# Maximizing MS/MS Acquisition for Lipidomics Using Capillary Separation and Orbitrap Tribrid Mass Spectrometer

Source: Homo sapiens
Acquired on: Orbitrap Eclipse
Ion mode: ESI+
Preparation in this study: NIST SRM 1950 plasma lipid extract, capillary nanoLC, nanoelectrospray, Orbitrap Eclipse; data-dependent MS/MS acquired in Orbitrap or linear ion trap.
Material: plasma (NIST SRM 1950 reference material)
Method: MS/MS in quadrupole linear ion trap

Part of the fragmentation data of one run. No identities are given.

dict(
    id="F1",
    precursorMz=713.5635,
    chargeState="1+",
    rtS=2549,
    data=[
    (183.9661,32),
    (354.6711,29),
    (382.7540,61),
    (398.8730,30),
    (423.6591,29),
    (424.9531,82),
    (439.7480,28),
    (466.9180,90),
    (481.7930,64),
    (508.9080,100),
    (561.9650,35),
    (572.5811,76),
    (576.9871,48),
    (604.1660,37)
]
)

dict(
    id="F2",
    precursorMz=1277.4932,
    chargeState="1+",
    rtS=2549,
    data=[
    (173.0780,31),
    (356.8531,30),
    (412.8940,26),
    (441.6561,34),
    (454.6940,34),
    (467.6570,28),
    (469.7800,38),
    (496.8260,31),
    (511.9181,64),
    (538.9521,53),
    (618.9660,27),
    (619.8370,31),
    (620.9150,100),
    (621.4481,27)
]
)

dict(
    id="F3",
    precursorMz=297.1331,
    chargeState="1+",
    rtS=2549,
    data=[
    (54.8910,22),
    (57.0111,28),
    (69.0591,10),
    (72.9240,22),
    (81.0640,13),
    (83.0710,13),
    (91.1250,22),
    (93.0161,13),
    (224.9931,33),
    (226.0740,19),
    (226.9820,100),
    (229.1631,11),
    (281.1021,14),
    (282.9870,25)
]
)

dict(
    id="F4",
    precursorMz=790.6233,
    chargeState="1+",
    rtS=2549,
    data=[
    (86.0160,10),
    (88.1120,19),
    (141.9850,70),
    (184.0230,100),
    (184.9830,24),
    (186.0760,12),
    (607.5260,2),
    (649.7070,2),
    (731.4730,3)
]
)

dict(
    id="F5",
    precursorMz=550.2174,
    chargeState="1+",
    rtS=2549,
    data=[
    (221.0170,6),
    (222.1100,6),
    (222.9340,6),
    (225.0640,5),
    (239.0680,10),
    (240.1360,9),
    (241.0710,10),
    (298.2390,5),
    (300.9840,5),
    (356.6960,34),
    (384.8191,100),
    (426.8170,59),
    (468.8800,37),
    (510.7740,11)
]
)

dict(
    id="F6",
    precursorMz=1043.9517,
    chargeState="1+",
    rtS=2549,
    data=[
    (82.1021,29),
    (95.1221,47),
    (135.1071,49),
    (137.1490,32),
    (160.9990,38),
    (176.1270,37),
    (243.1240,42),
    (369.3120,75),
    (369.6860,44),
    (370.3981,100),
    (383.3631,28),
    (470.1301,26),
    (578.1121,29),
    (1009.0710,33)
]
)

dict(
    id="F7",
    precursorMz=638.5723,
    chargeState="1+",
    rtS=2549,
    data=[
    (66.8970,14),
    (85.0360,15),
    (311.2360,14),
    (339.2980,100),
    (340.2220,19),
    (401.8240,19),
    (486.7371,15),
    (487.7880,26),
    (501.8671,20),
    (526.4501,31),
    (540.7600,21),
    (582.3430,38),
    (603.5940,45),
    (620.5410,40)
]
)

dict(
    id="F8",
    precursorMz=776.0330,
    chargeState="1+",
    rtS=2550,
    data=[
    (356.9160,21),
    (384.8361,52),
    (426.8790,65),
    (468.8890,59),
    (483.8600,37),
    (510.9210,100),
    (514.8010,65),
    (515.8220,19),
    (526.9301,24),
    (542.9170,84),
    (578.9901,67),
    (592.0040,25),
    (606.0190,46),
    (716.0460,71)
]
)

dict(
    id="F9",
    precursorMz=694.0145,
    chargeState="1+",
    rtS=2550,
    data=[
    (95.1220,8),
    (135.0591,11),
    (147.1351,17),
    (161.1131,13),
    (162.1810,8),
    (175.1741,7),
    (243.2070,8),
    (369.3390,75),
    (370.4280,100),
    (425.7520,14),
    (509.9991,15),
    (524.9020,13),
    (551.9440,29),
    (633.9941,7)
]
)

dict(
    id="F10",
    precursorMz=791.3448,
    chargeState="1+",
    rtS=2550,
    data=[
    (69.0070,3),
    (71.0991,3),
    (75.9041,3),
    (133.0421,3),
    (184.0050,100),
    (314.3481,20),
    (315.2550,23),
    (506.4181,4),
    (521.5840,3),
    (535.2941,3),
    (547.5101,3),
    (651.5890,8),
    (774.7220,3),
    (775.2930,11)
]
)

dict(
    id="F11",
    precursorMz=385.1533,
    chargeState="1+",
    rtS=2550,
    data=[
    (72.9800,19),
    (90.9430,17),
    (221.0770,33),
    (223.0840,40),
    (225.0550,56),
    (226.0930,31),
    (227.0000,100),
    (229.0100,20),
    (239.0700,45),
    (240.0360,17),
    (241.1390,39),
    (298.9100,20),
    (301.0600,33),
    (358.6971,55)
]
)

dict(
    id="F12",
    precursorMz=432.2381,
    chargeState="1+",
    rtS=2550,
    data=[
    (69.0840,6),
    (72.9110,3),
    (91.0040,3),
    (111.0230,4),
    (119.1131,100),
    (129.0160,3),
    (135.1281,33),
    (146.9091,4),
    (158.8820,3),
    (166.9790,3),
    (281.0121,4),
    (360.0561,3),
    (361.9680,8),
    (415.4350,4)
]
)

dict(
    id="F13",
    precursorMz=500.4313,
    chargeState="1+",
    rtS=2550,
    data=[
    (57.0340,4),
    (58.9470,7),
    (74.0441,100),
    (86.0470,2),
    (116.9890,4),
    (119.0130,2),
    (120.9130,2),
    (176.9181,3),
    (203.0791,18),
    (398.4501,5),
    (444.4120,5),
    (465.3690,3),
    (482.3360,8)
]
)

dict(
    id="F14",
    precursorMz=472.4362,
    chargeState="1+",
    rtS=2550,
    data=[
    (88.0460,28),
    (102.1240,100),
    (127.0581,31),
    (195.2140,16),
    (213.9860,14),
    (231.1130,41),
    (274.2710,14),
    (356.8730,52),
    (374.7731,21),
    (382.8311,15),
    (384.8030,15),
    (400.8470,23),
    (409.2860,14),
    (454.4361,17)
]
)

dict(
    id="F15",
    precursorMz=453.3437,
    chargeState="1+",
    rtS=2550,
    data=[
    (95.1270,18),
    (99.9901,9),
    (109.0920,15),
    (149.0700,8),
    (209.2270,37),
    (210.1620,33),
    (226.2161,9),
    (269.1950,7),
    (306.9630,10),
    (336.1900,14),
    (389.8461,15),
    (417.4110,7),
    (435.3320,100),
    (444.2590,9)
]
)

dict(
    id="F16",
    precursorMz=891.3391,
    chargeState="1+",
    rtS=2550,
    data=[
    (305.8841,15),
    (314.3481,100),
    (473.5180,22),
    (523.7210,20),
    (593.6841,26),
    (604.5721,19),
    (611.2360,17),
    (651.2130,16),
    (719.0151,19),
    (729.0720,18),
    (747.5310,18),
    (806.6330,46),
    (847.3651,19),
    (863.1900,21)
]
)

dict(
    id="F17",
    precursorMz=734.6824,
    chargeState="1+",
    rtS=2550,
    data=[
    (86.1071,4),
    (102.0820,3),
    (184.0360,100),
    (184.9500,14),
    (369.4410,5),
    (551.9110,4),
    (657.9641,5),
    (658.4561,4)
]
)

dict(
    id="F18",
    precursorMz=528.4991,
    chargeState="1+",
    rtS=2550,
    data=[
    (86.0500,6),
    (102.1070,37),
    (104.0910,78),
    (184.0611,100),
    (191.1341,2),
    (258.1190,2),
    (346.2550,2),
    (403.1700,2),
    (511.3850,24)
]
)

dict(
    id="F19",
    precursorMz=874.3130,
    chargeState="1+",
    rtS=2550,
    data=[
    (81.0971,18),
    (83.0571,8),
    (95.0881,19),
    (109.0820,11),
    (263.2310,8),
    (265.2101,8),
    (339.3160,9),
    (551.5720,10),
    (573.5031,9),
    (575.5290,79),
    (577.6350,88),
    (579.5280,8),
    (601.5790,100),
    (603.5421,10)
]
)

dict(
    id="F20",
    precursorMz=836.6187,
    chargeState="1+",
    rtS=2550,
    data=[
    (124.9360,4),
    (184.0460,100),
    (185.0580,8),
    (538.5610,6),
    (539.4850,6),
    (550.4310,6),
    (551.4700,6),
    (564.4230,5),
    (564.8461,5),
    (565.6040,20),
    (567.4850,4),
    (578.6490,9),
    (579.6100,6),
    (655.6310,7)
]
)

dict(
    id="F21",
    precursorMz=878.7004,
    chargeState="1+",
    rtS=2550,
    data=[
    (74.0690,10),
    (83.0440,11),
    (109.0720,10),
    (121.1051,9),
    (184.0840,100),
    (577.6541,23),
    (578.5380,35),
    (579.6060,33),
    (580.6580,23),
    (581.5930,13),
    (600.3840,8),
    (603.4080,13),
    (604.6640,39),
    (605.5670,25)
]
)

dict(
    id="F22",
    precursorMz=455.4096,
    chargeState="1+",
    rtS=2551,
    data=[
    (56.9140,11),
    (69.0011,12),
    (71.0710,29),
    (111.0330,11),
    (149.0750,25),
    (184.2310,12),
    (185.1761,15),
    (209.1410,11),
    (231.2500,100),
    (357.9230,21),
    (371.8760,21),
    (379.3170,18),
    (386.0280,11),
    (437.2640,14)
]
)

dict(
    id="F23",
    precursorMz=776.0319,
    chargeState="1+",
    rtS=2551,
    data=[
    (102.1171,100),
    (386.7780,53),
    (428.8541,63),
    (443.8240,26),
    (469.7780,20),
    (470.8340,60),
    (485.7720,41),
    (512.9020,91),
    (528.9330,31),
    (544.8231,64),
    (566.9471,25),
    (580.9861,95),
    (607.9910,43),
    (718.0090,49)
]
)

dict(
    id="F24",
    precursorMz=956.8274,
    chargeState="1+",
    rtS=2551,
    data=[
    (100.1101,100),
    (264.2731,9),
    (267.2250,4),
    (341.2570,4),
    (353.1990,5),
    (354.4050,5),
    (409.7840,9),
    (512.3470,4),
    (575.4380,6),
    (625.5710,5),
    (670.9230,5),
    (672.5450,6),
    (733.2380,4),
    (840.4660,4)
]
)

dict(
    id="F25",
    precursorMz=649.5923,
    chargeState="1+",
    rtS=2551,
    data=[
    (80.9690,29),
    (95.0680,10),
    (96.9960,7),
    (109.0800,11),
    (123.1010,10),
    (135.0941,10),
    (163.1550,11),
    (301.2881,7),
    (361.3360,50),
    (367.1650,8),
    (369.2380,8),
    (373.4100,25),
    (441.3410,8),
    (649.5931,100)
]
)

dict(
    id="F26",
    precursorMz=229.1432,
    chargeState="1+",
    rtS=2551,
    data=[
    (54.9901,9),
    (69.0031,14),
    (83.0210,5),
    (88.0531,6),
    (95.0300,9),
    (100.0620,100),
    (105.0950,6),
    (108.0220,6),
    (109.0120,5),
    (114.1020,11),
    (115.0041,6),
    (119.0960,5),
    (147.0521,7),
    (151.0491,5)
]
)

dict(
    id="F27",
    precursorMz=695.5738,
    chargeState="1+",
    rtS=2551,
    data=[
    (148.0560,6),
    (149.1891,5),
    (160.9590,7),
    (175.1641,6),
    (247.2221,5),
    (260.2740,7),
    (327.1841,36),
    (369.3690,16),
    (370.3820,41),
    (371.4001,39),
    (372.3540,9),
    (526.7991,7),
    (553.9561,14),
    (695.5780,100)
]
)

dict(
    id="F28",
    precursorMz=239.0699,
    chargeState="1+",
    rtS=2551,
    data=[
    (44.9531,36),
    (57.0780,38),
    (72.9751,36),
    (88.9730,25),
    (91.0370,57),
    (94.9911,23),
    (105.0861,20),
    (109.1120,14),
    (123.0890,12),
    (133.1150,15),
    (149.0030,11),
    (163.1140,13),
    (164.9731,14),
    (221.1281,100)
]
)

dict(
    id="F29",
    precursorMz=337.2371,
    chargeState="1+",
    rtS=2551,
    data=[
    (58.9260,29),
    (80.9871,28),
    (86.9361,32),
    (95.0521,27),
    (109.0921,22),
    (123.0331,25),
    (175.1130,32),
    (178.9771,26),
    (221.0880,92),
    (231.0701,32),
    (239.1990,24),
    (249.1190,100),
    (277.0200,53),
    (280.9840,22)
]
)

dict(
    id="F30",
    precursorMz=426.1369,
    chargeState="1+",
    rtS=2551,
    data=[
    (56.9341,4),
    (58.9241,3),
    (71.0791,3),
    (87.0311,3),
    (101.0650,16),
    (210.2020,3),
    (229.0661,4),
    (270.8320,7),
    (326.1680,3),
    (355.0690,5),
    (355.7740,100),
    (356.4350,3),
    (383.7750,32),
    (395.6730,3)
]
)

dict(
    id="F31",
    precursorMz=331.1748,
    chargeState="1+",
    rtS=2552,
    data=[
    (56.9760,10),
    (69.0020,6),
    (81.0651,12),
    (91.0970,8),
    (99.0891,100),
    (108.0330,10),
    (109.0950,5),
    (111.0280,7),
    (123.1641,6),
    (137.0400,6),
    (175.0951,5),
    (229.0291,6),
    (270.9980,6),
    (313.3330,13)
]
)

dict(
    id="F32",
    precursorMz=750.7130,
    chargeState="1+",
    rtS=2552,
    data=[
    (74.0370,10),
    (85.0940,13),
    (102.0971,100),
    (147.0051,2),
    (184.0040,4),
    (387.3831,3),
    (390.1201,2),
    (626.6210,5),
    (732.6910,2)
]
)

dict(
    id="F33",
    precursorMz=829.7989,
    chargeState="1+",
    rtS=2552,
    data=[
    (83.0760,6),
    (94.9700,7),
    (109.1490,7),
    (184.1021,18),
    (225.1230,6),
    (299.0360,8),
    (355.0391,13),
    (523.4610,10),
    (524.1370,6),
    (524.5560,27),
    (525.4250,33),
    (570.5560,17),
    (571.5811,87),
    (572.5840,100)
]
)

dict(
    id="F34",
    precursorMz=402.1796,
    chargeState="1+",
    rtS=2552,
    data=[
    (99.1260,100),
    (100.1090,36),
    (149.0891,23),
    (171.0381,28),
    (221.0570,47),
    (222.1241,50),
    (225.0291,94),
    (226.0450,88),
    (239.1450,51),
    (240.0090,53),
    (295.0790,28),
    (296.0700,86),
    (299.0340,22),
    (313.9891,23)
]
)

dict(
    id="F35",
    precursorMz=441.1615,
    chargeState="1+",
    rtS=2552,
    data=[
    (56.9120,4),
    (83.1070,4),
    (99.0080,100),
    (121.0840,4),
    (135.0620,4),
    (159.0670,13),
    (265.2061,6),
    (352.1460,36),
    (356.7800,10),
    (357.1190,7),
    (370.7110,10),
    (371.0981,4),
    (381.3480,12),
    (398.7860,6)
]
)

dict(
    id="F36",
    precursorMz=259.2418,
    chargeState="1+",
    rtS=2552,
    data=[
    (56.9260,36),
    (81.0600,32),
    (95.0700,75),
    (105.1010,55),
    (107.1100,30),
    (109.0770,29),
    (119.0910,80),
    (121.0660,32),
    (122.9610,42),
    (133.0850,90),
    (135.1370,30),
    (147.0430,100),
    (161.1010,46),
    (175.2040,37)
]
)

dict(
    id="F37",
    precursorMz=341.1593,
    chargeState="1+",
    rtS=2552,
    data=[
    (56.9150,11),
    (71.0660,13),
    (72.8980,70),
    (81.0261,6),
    (83.1011,5),
    (91.0041,69),
    (95.1050,5),
    (97.1300,4),
    (99.0170,100),
    (109.1200,5),
    (159.1990,5),
    (229.1311,4),
    (323.0621,4),
    (325.0110,27)
]
)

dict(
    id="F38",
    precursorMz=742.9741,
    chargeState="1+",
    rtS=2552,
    data=[
    (184.0770,43),
    (411.8170,28),
    (425.7570,13),
    (452.7751,15),
    (453.8281,35),
    (468.7140,21),
    (469.0410,15),
    (482.7050,18),
    (495.8390,60),
    (510.8290,77),
    (524.9260,18),
    (537.9360,100),
    (577.7520,18),
    (619.8910,95)
]
)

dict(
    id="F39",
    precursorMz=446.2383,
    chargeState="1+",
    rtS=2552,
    data=[
    (73.0350,26),
    (91.1070,21),
    (99.0831,100),
    (149.0240,14),
    (150.0871,9),
    (166.9520,13),
    (203.1570,27),
    (204.1450,27),
    (205.0640,9),
    (225.1610,8),
    (269.0250,7),
    (342.1841,9),
    (358.9500,28),
    (360.0240,88)
]
)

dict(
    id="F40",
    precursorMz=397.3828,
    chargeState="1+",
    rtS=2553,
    data=[
    (71.0480,27),
    (81.0050,26),
    (97.0981,25),
    (109.0571,33),
    (119.1551,21),
    (121.0560,26),
    (123.1401,44),
    (135.0081,43),
    (147.1451,69),
    (149.0711,29),
    (161.1270,69),
    (243.2330,21),
    (355.9230,40),
    (369.7720,100)
]
)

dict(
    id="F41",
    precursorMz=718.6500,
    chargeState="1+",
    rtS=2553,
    data=[
    (80.9240,7),
    (134.9840,10),
    (147.0710,13),
    (149.0980,7),
    (161.0920,11),
    (184.0681,96),
    (189.0430,7),
    (243.2810,9),
    (369.2971,14),
    (397.4441,100),
    (429.6591,7),
    (514.0420,7),
    (517.8831,9),
    (581.9630,8)
]
)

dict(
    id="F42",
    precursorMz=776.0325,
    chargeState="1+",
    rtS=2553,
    data=[
    (358.7460,79),
    (386.9300,43),
    (429.9470,53),
    (471.0610,49),
    (472.0560,77),
    (486.9131,59),
    (512.7631,45),
    (513.9230,100),
    (516.9450,51),
    (544.9561,41),
    (545.7160,92),
    (582.0100,77),
    (609.0000,69),
    (719.0800,100)
]
)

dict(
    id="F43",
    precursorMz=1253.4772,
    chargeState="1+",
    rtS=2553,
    data=[
    (147.1710,24),
    (356.8100,40),
    (358.8150,20),
    (387.1050,29),
    (413.1000,31),
    (456.8880,24),
    (513.8340,21),
    (538.9031,32),
    (540.9020,32),
    (601.8870,23),
    (621.7661,100),
    (622.2350,51),
    (622.6320,24),
    (622.9561,46)
]
)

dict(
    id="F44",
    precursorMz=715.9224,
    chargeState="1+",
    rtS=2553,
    data=[
    (356.6640,31),
    (384.7110,87),
    (399.7750,20),
    (400.8400,22),
    (426.7780,89),
    (441.8030,41),
    (468.8500,79),
    (483.7801,17),
    (511.0060,100),
    (514.8520,42),
    (543.0360,36),
    (565.0031,18),
    (578.8890,59),
    (605.9960,40)
]
)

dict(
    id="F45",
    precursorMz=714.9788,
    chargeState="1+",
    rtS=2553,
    data=[
    (383.7270,70),
    (398.8360,19),
    (399.7731,20),
    (425.8160,98),
    (466.8470,16),
    (467.7220,35),
    (468.0610,30),
    (482.7120,31),
    (510.0140,100),
    (514.0811,17),
    (541.9560,35),
    (577.9321,41),
    (591.0660,23),
    (604.9171,22)
]
)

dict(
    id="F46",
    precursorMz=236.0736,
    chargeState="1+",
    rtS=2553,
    data=[
    (56.0200,11),
    (56.9431,45),
    (57.9740,9),
    (59.0261,9),
    (76.9560,10),
    (95.0120,44),
    (102.1030,9),
    (104.0010,5),
    (105.0580,9),
    (140.9941,57),
    (158.9901,7),
    (179.0880,19),
    (180.1110,37),
    (219.0031,100)
]
)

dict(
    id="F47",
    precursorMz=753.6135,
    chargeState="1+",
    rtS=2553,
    data=[
    (86.0990,6),
    (184.0611,100),
    (185.0170,28),
    (185.9951,12),
    (570.5240,10)
]
)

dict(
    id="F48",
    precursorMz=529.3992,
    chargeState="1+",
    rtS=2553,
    data=[
    (86.0981,4),
    (103.0480,11),
    (104.1200,84),
    (184.0721,100),
    (346.3111,4),
    (452.4200,3),
    (511.3930,18),
    (529.3981,91)
]
)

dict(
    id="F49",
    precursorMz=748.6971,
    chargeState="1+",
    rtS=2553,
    data=[
    (74.0400,100),
    (83.0640,11),
    (85.0330,3),
    (95.1150,4),
    (184.1710,75),
    (185.1000,12),
    (364.1540,5),
    (385.0980,11),
    (460.7600,4),
    (515.8301,3),
    (559.1980,4),
    (624.6410,10),
    (634.8251,4),
    (705.1710,3)
]
)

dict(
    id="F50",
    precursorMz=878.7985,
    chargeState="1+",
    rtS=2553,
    data=[
    (81.0180,6),
    (95.0400,12),
    (109.1170,7),
    (184.0830,100),
    (576.4590,11),
    (577.5170,22),
    (578.5630,35),
    (579.5140,54),
    (580.5220,20),
    (581.6091,18),
    (603.6070,17),
    (604.4840,35),
    (605.6561,37),
    (622.5970,15)
]
)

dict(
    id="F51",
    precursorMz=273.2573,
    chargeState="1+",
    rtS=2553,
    data=[
    (56.9711,35),
    (68.9860,38),
    (81.0430,42),
    (93.0560,34),
    (95.0640,58),
    (107.1160,42),
    (109.0061,49),
    (119.0791,61),
    (121.0301,35),
    (133.1310,88),
    (147.1201,100),
    (161.1121,93),
    (175.0741,34),
    (255.2431,51)
]
)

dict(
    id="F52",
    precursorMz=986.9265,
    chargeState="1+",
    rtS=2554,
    data=[
    (95.1150,24),
    (102.0351,28),
    (109.0891,35),
    (116.0871,17),
    (130.0590,17),
    (139.0930,18),
    (160.9420,18),
    (164.8760,16),
    (177.0371,30),
    (321.3321,29),
    (338.1981,78),
    (339.1350,36),
    (369.3170,100),
    (555.2921,17)
]
)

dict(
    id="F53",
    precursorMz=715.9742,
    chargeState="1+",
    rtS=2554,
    data=[
    (356.7720,44),
    (384.7831,85),
    (399.7541,33),
    (426.7480,67),
    (427.2391,18),
    (468.8481,72),
    (483.8900,38),
    (510.9660,100),
    (514.8970,25),
    (542.9260,32),
    (564.8720,24),
    (578.9741,64),
    (591.9280,18),
    (606.0390,40)
]
)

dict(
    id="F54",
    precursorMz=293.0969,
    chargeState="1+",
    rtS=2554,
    data=[
    (56.8970,16),
    (58.9710,11),
    (71.0240,12),
    (100.9600,100),
    (111.0490,6),
    (123.0520,95),
    (135.1060,8),
    (148.9580,21),
    (180.9860,6),
    (193.1020,9),
    (197.1291,9),
    (209.0871,9),
    (237.1710,11),
    (275.1381,10)
]
)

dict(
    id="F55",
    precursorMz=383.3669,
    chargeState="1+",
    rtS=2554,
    data=[
    (56.9160,57),
    (70.9501,20),
    (81.0430,21),
    (85.1030,25),
    (95.0651,45),
    (109.1100,31),
    (135.0900,17),
    (147.0591,38),
    (161.0990,34),
    (196.9670,32),
    (212.9830,31),
    (326.9440,54),
    (327.2671,57),
    (355.9450,100)
]
)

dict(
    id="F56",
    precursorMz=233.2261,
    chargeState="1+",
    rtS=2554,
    data=[
    (56.9291,100),
    (58.9601,23),
    (68.9000,24),
    (80.9860,30),
    (93.0460,30),
    (95.0520,35),
    (107.1241,52),
    (119.0210,25),
    (121.0731,44),
    (149.0501,39),
    (162.9771,39),
    (177.0390,46),
    (178.0550,28),
    (215.1350,41)
]
)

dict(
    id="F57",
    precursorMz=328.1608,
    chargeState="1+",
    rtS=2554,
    data=[
    (56.9800,13),
    (69.0910,6),
    (71.0060,5),
    (73.0481,5),
    (90.9671,7),
    (98.9530,16),
    (111.0151,5),
    (152.9271,6),
    (175.0600,6),
    (220.9731,87),
    (225.0760,40),
    (239.0420,100),
    (250.9951,4),
    (286.1001,5)
]
)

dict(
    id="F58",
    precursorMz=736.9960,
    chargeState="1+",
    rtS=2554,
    data=[
    (88.1161,100),
    (384.7180,14),
    (426.8710,7),
    (453.7671,7),
    (468.7890,18),
    (483.7630,10),
    (526.0450,11),
    (553.0740,23),
    (584.7850,11),
    (617.0460,15),
    (619.5960,8),
    (619.9501,12),
    (658.9280,32),
    (719.0081,12)
]
)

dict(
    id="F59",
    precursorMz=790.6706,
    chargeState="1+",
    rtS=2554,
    data=[
    (87.9630,6),
    (125.0391,3),
    (141.9830,45),
    (147.0321,3),
    (184.0291,100),
    (185.0961,28),
    (185.9951,8),
    (731.7060,4),
    (772.8751,2),
    (790.6730,14)
]
)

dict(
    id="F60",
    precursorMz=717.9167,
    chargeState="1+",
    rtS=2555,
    data=[
    (184.0510,59),
    (386.7570,72),
    (400.8040,27),
    (428.8240,54),
    (443.8930,22),
    (470.8190,44),
    (484.7510,19),
    (512.9601,100),
    (523.8710,52),
    (544.8640,26),
    (552.9421,35),
    (565.7750,19),
    (580.8980,44),
    (607.9530,74)
]
)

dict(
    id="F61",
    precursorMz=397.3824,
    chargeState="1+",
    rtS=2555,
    data=[
    (57.0150,22),
    (71.0420,13),
    (85.1050,11),
    (95.0770,13),
    (97.0351,11),
    (109.1390,14),
    (123.1110,17),
    (147.0811,13),
    (161.0381,15),
    (175.1961,10),
    (201.0230,11),
    (356.7060,91),
    (370.6770,100),
    (371.3390,10)
]
)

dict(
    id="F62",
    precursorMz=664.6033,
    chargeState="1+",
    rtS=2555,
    data=[
    (369.4060,38),
    (414.7961,16),
    (439.2790,11),
    (456.8231,13),
    (471.7540,11),
    (495.2370,32),
    (496.3190,100),
    (498.9380,25),
    (513.8110,20),
    (540.8930,24),
    (551.3900,18),
    (552.3510,71),
    (608.3821,52),
    (622.9240,21)
]
)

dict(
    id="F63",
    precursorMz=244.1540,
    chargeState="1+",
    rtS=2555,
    data=[
    (54.9361,85),
    (56.9971,8),
    (73.0120,31),
    (82.9970,100),
    (97.0551,6),
    (113.9980,6),
    (135.1410,7),
    (147.1210,5),
    (148.0590,8),
    (159.9270,25),
    (173.0540,5),
    (209.0451,7),
    (216.0211,13),
    (226.0361,7)
]
)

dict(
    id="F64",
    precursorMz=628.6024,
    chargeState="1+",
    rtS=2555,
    data=[
    (67.0770,30),
    (81.0590,50),
    (83.0930,28),
    (85.0460,21),
    (97.0880,36),
    (109.1330,37),
    (121.0600,26),
    (123.1500,25),
    (135.1220,22),
    (149.1571,18),
    (161.1290,22),
    (175.1390,18),
    (341.2220,25),
    (369.4041,100)
]
)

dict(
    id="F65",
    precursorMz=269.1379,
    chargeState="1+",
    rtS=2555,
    data=[
    (56.9891,68),
    (70.9611,35),
    (83.0891,13),
    (87.9870,11),
    (89.0730,10),
    (94.1011,13),
    (99.0940,100),
    (100.0910,80),
    (148.9970,13),
    (158.0760,38),
    (171.0401,11),
    (210.1751,16),
    (214.2410,13),
    (228.1010,29)
]
)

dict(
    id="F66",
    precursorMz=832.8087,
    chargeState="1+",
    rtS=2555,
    data=[
    (86.0590,10),
    (147.0070,26),
    (184.0681,96),
    (226.2461,6),
    (299.1380,8),
    (356.0431,7),
    (524.4561,8),
    (525.4930,16),
    (571.5680,23),
    (572.5770,52),
    (573.5370,25),
    (627.5980,14),
    (649.5630,100),
    (773.5500,28)
]
)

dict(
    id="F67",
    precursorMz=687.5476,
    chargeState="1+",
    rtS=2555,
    data=[
    (94.9620,24),
    (133.0140,24),
    (135.0091,22),
    (226.8120,22),
    (248.2930,16),
    (259.2771,18),
    (309.1530,23),
    (369.3470,100),
    (369.7070,18),
    (441.0030,26),
    (482.0470,17),
    (497.2951,19),
    (504.8120,22),
    (653.5591,20)
]
)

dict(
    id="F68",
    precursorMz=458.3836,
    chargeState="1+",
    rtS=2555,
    data=[
    (101.9530,26),
    (127.0180,100),
    (153.0920,22),
    (181.0940,50),
    (194.1580,13),
    (199.1490,36),
    (203.1441,61),
    (308.1560,50),
    (315.2020,10),
    (356.4040,15),
    (358.7211,11),
    (402.3870,10),
    (418.1461,22),
    (441.0990,12)
]
)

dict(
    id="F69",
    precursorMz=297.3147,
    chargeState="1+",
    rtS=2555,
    data=[
    (54.9590,23),
    (56.9431,27),
    (69.0640,17),
    (71.0511,12),
    (73.0670,27),
    (83.0650,12),
    (85.0930,10),
    (91.0300,22),
    (95.0470,9),
    (97.0340,14),
    (225.0981,39),
    (225.9800,12),
    (227.0231,100),
    (229.1820,8)
]
)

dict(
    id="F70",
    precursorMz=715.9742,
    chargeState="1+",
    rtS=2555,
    data=[
    (384.7460,47),
    (385.8170,82),
    (400.8070,42),
    (426.8550,50),
    (427.8230,88),
    (469.8710,100),
    (484.9930,57),
    (511.8220,53),
    (512.1320,49),
    (515.7650,41),
    (543.8900,44),
    (565.7451,38),
    (579.9130,69),
    (606.9970,51)
]
)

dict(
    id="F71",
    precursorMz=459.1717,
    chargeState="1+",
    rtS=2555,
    data=[
    (73.0331,33),
    (149.0910,77),
    (159.0360,73),
    (167.0950,63),
    (168.0150,42),
    (221.0351,40),
    (222.0621,54),
    (225.1980,100),
    (226.0531,71),
    (239.0340,84),
    (239.7740,39),
    (298.9900,46),
    (300.0601,47),
    (383.4240,33)
]
)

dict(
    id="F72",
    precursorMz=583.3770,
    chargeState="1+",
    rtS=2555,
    data=[
    (123.0891,69),
    (184.0670,36),
    (216.1600,100),
    (284.2861,43),
    (285.2940,32),
    (376.0350,56),
    (406.4270,45),
    (476.1190,95),
    (477.1221,30),
    (485.4310,47),
    (501.3050,34),
    (527.1490,34),
    (527.6330,58),
    (533.3410,44)
]
)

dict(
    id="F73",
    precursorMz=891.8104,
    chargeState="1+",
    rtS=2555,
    data=[
    (80.9900,21),
    (95.0840,30),
    (135.0190,18),
    (137.0740,19),
    (265.2850,18),
    (590.4531,57),
    (591.6270,100),
    (592.6151,94),
    (593.6031,46),
    (594.3961,37),
    (594.7180,28),
    (602.5891,48),
    (603.6040,80),
    (604.5270,85)
]
)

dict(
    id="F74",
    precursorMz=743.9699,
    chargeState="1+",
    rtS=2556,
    data=[
    (183.9670,13),
    (355.1400,11),
    (356.6880,17),
    (412.6570,28),
    (428.0351,9),
    (454.7000,31),
    (469.7360,15),
    (496.8590,67),
    (511.6820,42),
    (512.0420,30),
    (525.8590,23),
    (538.9830,100),
    (578.9180,19),
    (620.9371,83)
]
)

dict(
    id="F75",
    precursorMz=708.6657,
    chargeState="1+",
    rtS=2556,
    data=[
    (66.9740,22),
    (81.0690,22),
    (184.0091,100),
    (185.0811,46),
    (401.3311,31),
    (447.5181,24),
    (461.7690,22),
    (463.4650,31),
    (495.1350,29),
    (551.4830,53),
    (567.9280,21),
    (603.5970,45),
    (607.3870,42),
    (649.0470,23)
]
)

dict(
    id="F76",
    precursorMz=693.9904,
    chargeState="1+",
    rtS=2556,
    data=[
    (355.8700,13),
    (369.3661,31),
    (370.3940,45),
    (383.7510,24),
    (425.8320,24),
    (439.7480,11),
    (441.7460,12),
    (467.8580,34),
    (483.0480,15),
    (509.9030,44),
    (524.9041,35),
    (552.0261,100),
    (583.9910,25),
    (633.8590,16)
]
)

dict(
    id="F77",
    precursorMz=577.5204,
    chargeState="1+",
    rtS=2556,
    data=[
    (66.9900,35),
    (69.0721,54),
    (70.9921,48),
    (81.1131,71),
    (82.9601,68),
    (85.0881,29),
    (95.0960,100),
    (96.1310,28),
    (97.0621,63),
    (109.0780,47),
    (123.0980,37),
    (135.1761,30),
    (265.2070,35),
    (266.2061,33)
]
)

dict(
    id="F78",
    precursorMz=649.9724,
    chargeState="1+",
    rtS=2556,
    data=[
    (353.7310,16),
    (372.8321,18),
    (381.8530,24),
    (399.7470,24),
    (423.8590,37),
    (441.1210,18),
    (465.7231,69),
    (480.9211,16),
    (499.0130,18),
    (507.9280,64),
    (522.8630,37),
    (550.0031,100),
    (554.9390,18),
    (582.0060,16)
]
)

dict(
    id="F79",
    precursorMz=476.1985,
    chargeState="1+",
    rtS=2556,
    data=[
    (88.0120,50),
    (142.1280,100),
    (149.0191,64),
    (167.0500,47),
    (221.0761,63),
    (222.0460,68),
    (223.0060,51),
    (226.0661,55),
    (227.1861,55),
    (239.1911,68),
    (239.9341,47),
    (297.2210,79),
    (298.2561,48),
    (372.3600,60)
]
)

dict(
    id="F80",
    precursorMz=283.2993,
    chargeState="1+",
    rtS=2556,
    data=[
    (54.9330,10),
    (57.0171,2),
    (88.0900,39),
    (142.0661,100)
]
)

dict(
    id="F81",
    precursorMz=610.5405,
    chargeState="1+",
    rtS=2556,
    data=[
    (73.0591,9),
    (91.0330,12),
    (239.0770,20),
    (284.9220,15),
    (298.8600,17),
    (299.2410,8),
    (311.3210,14),
    (313.2831,10),
    (337.2981,13),
    (339.2071,11),
    (355.1230,100),
    (418.7271,8),
    (510.6770,10),
    (575.5180,27)
]
)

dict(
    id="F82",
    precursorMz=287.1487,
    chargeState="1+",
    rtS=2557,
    data=[
    (68.9700,84),
    (81.0710,78),
    (93.0611,55),
    (95.0431,99),
    (99.1360,95),
    (105.0420,53),
    (109.0520,74),
    (111.0680,51),
    (121.1330,83),
    (133.0771,71),
    (135.1210,99),
    (147.1070,81),
    (161.0760,100),
    (175.0981,99)
]
)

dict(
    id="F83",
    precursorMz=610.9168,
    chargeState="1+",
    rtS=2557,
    data=[
    (72.9680,10),
    (239.0450,11),
    (240.0370,16),
    (285.1070,13),
    (299.1831,11),
    (355.1350,67),
    (356.0660,100),
    (356.7670,15),
    (400.4940,12),
    (426.7710,14),
    (469.0640,11),
    (510.8800,21),
    (514.8140,14),
    (542.8871,13)
]
)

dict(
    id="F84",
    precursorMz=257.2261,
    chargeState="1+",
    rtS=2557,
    data=[
    (54.9970,32),
    (56.9430,68),
    (81.0860,43),
    (92.9740,34),
    (109.0270,65),
    (121.1410,38),
    (123.0790,33),
    (133.1230,35),
    (135.0771,81),
    (147.1100,100),
    (149.1510,39),
    (161.0800,92),
    (175.1960,70),
    (201.1600,35)
]
)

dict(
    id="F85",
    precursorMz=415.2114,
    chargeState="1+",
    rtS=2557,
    data=[
    (71.0000,5),
    (73.0641,6),
    (74.0720,7),
    (85.0301,4),
    (90.9831,7),
    (102.1131,4),
    (111.0571,5),
    (119.1540,100),
    (120.1610,49),
    (129.0640,8),
    (135.1001,4),
    (202.0990,6),
    (345.8790,11),
    (346.1820,3)
]
)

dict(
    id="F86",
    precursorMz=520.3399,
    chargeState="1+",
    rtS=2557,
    data=[
    (87.9490,4),
    (102.0760,33),
    (104.1150,52),
    (148.9450,5),
    (159.0351,7),
    (159.9890,5),
    (167.0110,3),
    (184.0480,100),
    (264.0510,10),
    (298.9350,8),
    (299.6980,4),
    (300.0140,9),
    (383.3340,10),
    (502.4660,12)
]
)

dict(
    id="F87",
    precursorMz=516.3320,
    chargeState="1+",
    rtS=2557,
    data=[
    (57.0080,21),
    (73.9740,12),
    (85.0751,29),
    (88.0680,23),
    (89.0680,7),
    (106.9981,7),
    (119.0930,100),
    (127.0451,12),
    (135.0580,14),
    (340.3880,8),
    (355.2980,54),
    (369.8871,9),
    (414.9771,23),
    (441.4530,7)
]
)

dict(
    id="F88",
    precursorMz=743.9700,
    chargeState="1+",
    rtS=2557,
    data=[
    (184.0031,83),
    (401.9471,16),
    (413.7111,41),
    (427.7520,16),
    (455.7711,34),
    (469.7570,20),
    (470.5410,22),
    (470.9870,29),
    (497.7470,35),
    (512.7480,77),
    (538.8930,41),
    (539.9091,72),
    (579.6851,23),
    (621.9220,100)
]
)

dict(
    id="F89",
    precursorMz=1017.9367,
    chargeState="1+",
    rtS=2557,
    data=[
    (81.0621,20),
    (95.0960,16),
    (111.1200,10),
    (121.1640,16),
    (122.8640,10),
    (135.0300,8),
    (147.0120,21),
    (149.0090,12),
    (161.0011,17),
    (229.1060,10),
    (243.1680,9),
    (257.1931,10),
    (369.3630,100),
    (1017.9240,20)
]
)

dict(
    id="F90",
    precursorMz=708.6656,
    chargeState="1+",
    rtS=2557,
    data=[
    (95.1210,13),
    (123.0120,20),
    (135.1381,20),
    (149.0740,12),
    (160.9610,15),
    (177.0261,10),
    (189.0560,11),
    (203.1280,17),
    (369.3411,100),
    (369.6790,11),
    (539.1860,10),
    (567.8830,11),
    (673.4371,12),
    (674.8210,12)
]
)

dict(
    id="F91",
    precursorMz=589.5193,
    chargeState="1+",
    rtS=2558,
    data=[
    (67.0001,33),
    (81.0301,89),
    (83.0200,50),
    (93.0940,21),
    (95.0991,100),
    (97.0560,51),
    (109.0500,52),
    (111.0601,27),
    (121.1060,33),
    (123.0550,26),
    (135.0791,32),
    (149.0941,21),
    (251.2070,21),
    (265.2201,25)
]
)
